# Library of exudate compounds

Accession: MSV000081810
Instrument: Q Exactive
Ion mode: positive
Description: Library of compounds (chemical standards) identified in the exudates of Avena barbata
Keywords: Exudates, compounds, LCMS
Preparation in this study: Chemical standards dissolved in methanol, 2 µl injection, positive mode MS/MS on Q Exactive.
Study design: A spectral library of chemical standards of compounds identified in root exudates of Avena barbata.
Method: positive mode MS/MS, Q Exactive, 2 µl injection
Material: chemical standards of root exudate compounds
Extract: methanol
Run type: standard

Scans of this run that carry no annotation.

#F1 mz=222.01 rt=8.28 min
57.9893	2
59.0503	2
90.8679	2
98.9762	70
116.9865	73
134.9969	51
140.0024	56
149.0236	12
153.0075	4
158.0131	100
176.0240	11
177.0555	10
180.9789	25
181.0303	2
198.9896	19
204.1238	2

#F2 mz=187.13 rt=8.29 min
61.0119	1
83.0865	9
88.0225	69
89.0259	1
104.9931	80
105.0486	4
105.9967	2
130.9393	1
135.9392	1
142.0690	4
170.1175	1
187.1269	100

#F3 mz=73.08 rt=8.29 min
56.0506	100
73.0770	54

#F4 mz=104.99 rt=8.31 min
55.0553	45
58.0663	72
60.0819	11
70.0662	49
73.0658	100
88.0767	69
103.0557	11

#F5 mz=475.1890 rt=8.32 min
113.1080	100
114.1114	3
363.0890	18
475.1900	18

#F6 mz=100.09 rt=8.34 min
55.0555	3
56.9659	2
59.0615	55
71.0614	100
72.0646	2
83.0865	7
100.0877	19

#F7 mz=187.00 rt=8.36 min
83.0864	6
88.0224	44
104.9930	100
105.0486	2
105.9963	2
142.0690	2

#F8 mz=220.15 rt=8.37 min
62.9828	48
70.0661	13
87.0450	11
114.0922	35
205.1596	100

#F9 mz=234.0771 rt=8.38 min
57.0708	1
57.9893	1
57.9921	1
58.0668	1
88.0224	4
111.0443	1
112.0739	19
113.1077	3
144.9934	75
163.0043	1
173.0811	6
179.1065	1
193.1317	1
194.0178	2
210.8990	2
217.0343	2
217.1076	24
218.1101	2
234.0776	100

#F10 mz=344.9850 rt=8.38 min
104.9931	71
180.9795	4
198.9895	1
262.9824	100
263.9849	4
344.9851	17

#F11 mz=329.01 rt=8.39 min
98.9850	100
104.9931	17
174.9928	36
176.9895	16
247.0051	15
251.0006	7
252.0051	1
252.9983	14
329.0053	3

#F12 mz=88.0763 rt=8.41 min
70.0662	25
71.0698	1
72.0454	7
72.0818	20
88.0766	100

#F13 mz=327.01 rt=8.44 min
98.9850	100
104.9932	2
107.9675	1
174.9929	74
251.0011	33
327.0105	4

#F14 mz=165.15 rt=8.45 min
87.1007	3
88.1068	57
89.1100	2
101.0090	5
119.0196	29
120.0206	3
121.9764	2
124.0248	8
124.9393	1
133.1279	2
137.0299	8
142.0354	100
143.0366	15
148.1275	56
149.1307	3
160.0460	18
160.9602	2
161.0478	3

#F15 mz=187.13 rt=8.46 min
83.0865	4
88.0224	36
104.9930	100
105.9965	3
142.0689	2
187.1262	49

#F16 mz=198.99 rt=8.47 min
69.0708	2
74.0974	26
98.9762	9
100.0765	8
111.1177	2
113.9853	1
116.9727	14
116.9864	11
131.9961	11
134.9595	2
134.9971	8
148.9622	2
152.9701	3
157.9753	28
158.0125	4
175.0402	2
175.9859	100
176.0211	4
176.9883	2
193.9965	2

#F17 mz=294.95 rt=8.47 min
79.9496	2
108.1201	3
127.1551	3
151.1507	2
157.0498	6
184.0205	23
240.0828	14
294.9530	100

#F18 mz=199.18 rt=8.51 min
69.0711	3
74.0974	26
98.9762	17
100.0765	10
111.1176	3
113.9854	2
116.9728	16
116.9864	16
131.9960	12
134.9593	2
134.9971	16
140.0023	2
148.9622	2
152.9697	4
153.0073	1
157.9752	31
158.0125	5
175.9858	100
176.0231	3
176.9877	5
177.0072	2
193.9966	2
199.1812	31

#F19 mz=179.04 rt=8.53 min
59.0502	1
59.0615	1
73.0295	1
88.0225	9
120.9828	2
138.9932	100
148.9887	1
162.0102	2

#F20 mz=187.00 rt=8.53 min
83.0865	6
88.0225	43
104.9931	100
142.0690	2

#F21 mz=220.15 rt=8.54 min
62.9828	42
70.0661	14
114.0924	38
205.1593	100

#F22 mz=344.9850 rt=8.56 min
104.9931	68
180.9796	3
198.9893	1
262.9824	100
263.9861	5
344.9850	15

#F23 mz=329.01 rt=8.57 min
98.9850	100
104.9931	18
116.9952	1
174.9929	33
176.9898	16
247.0046	14
251.0003	8
252.9984	13

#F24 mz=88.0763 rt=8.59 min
70.0662	23
71.0694	1
72.0454	7
72.0818	12
88.0766	100

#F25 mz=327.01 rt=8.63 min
98.9850	100
104.9929	1
107.9675	1
174.9928	64
201.0173	1
251.0010	28
252.0047	1
327.0100	4

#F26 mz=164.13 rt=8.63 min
78.9529	3
88.1068	4
101.0091	5
102.0921	2
119.0196	28
119.9794	7
120.1026	5
122.9426	2
124.0248	8
137.0299	8
140.9530	2
140.9914	5
142.0355	100
148.1275	4
158.9633	3
160.0461	17
164.1288	62

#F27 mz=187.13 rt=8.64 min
83.0864	7
88.0225	44
104.9931	100
105.0487	2
105.9965	3
142.0688	2
187.1270	59

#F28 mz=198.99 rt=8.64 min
69.0708	2
74.0974	25
98.9762	14
100.0766	9
111.1173	2
113.9855	2
116.9727	16
116.9863	13
131.9961	12
134.9593	2
134.9970	11
140.0023	2
148.9619	2
152.9699	4
157.9753	33
158.0131	5
175.0394	3
175.9858	100
176.0214	4
176.9873	2
177.0068	1
193.9968	2

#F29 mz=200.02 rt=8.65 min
57.9359	1
69.0710	3
74.0975	36
75.1007	2
98.9761	39
100.0765	12
111.1177	4
113.9854	2
116.9730	17
116.9865	43
118.9678	7
131.9955	10
133.9912	7
134.9971	39
140.0022	2
152.9697	4
153.0077	5
157.9753	32
158.0133	8
158.9732	4
159.9705	17
175.9859	100
176.0237	4
176.9878	8
177.0079	6
177.9813	54
193.9966	1
195.0180	2

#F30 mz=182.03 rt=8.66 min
56.9659	2
71.9529	1
98.9762	87
99.9795	4
112.8643	1
116.9866	100
117.9898	5
134.9970	88
136.0004	4
136.9928	1
137.0017	1
140.0024	9
140.9915	4
142.0357	1
153.0076	8
158.0130	13
159.0617	3
176.0239	1
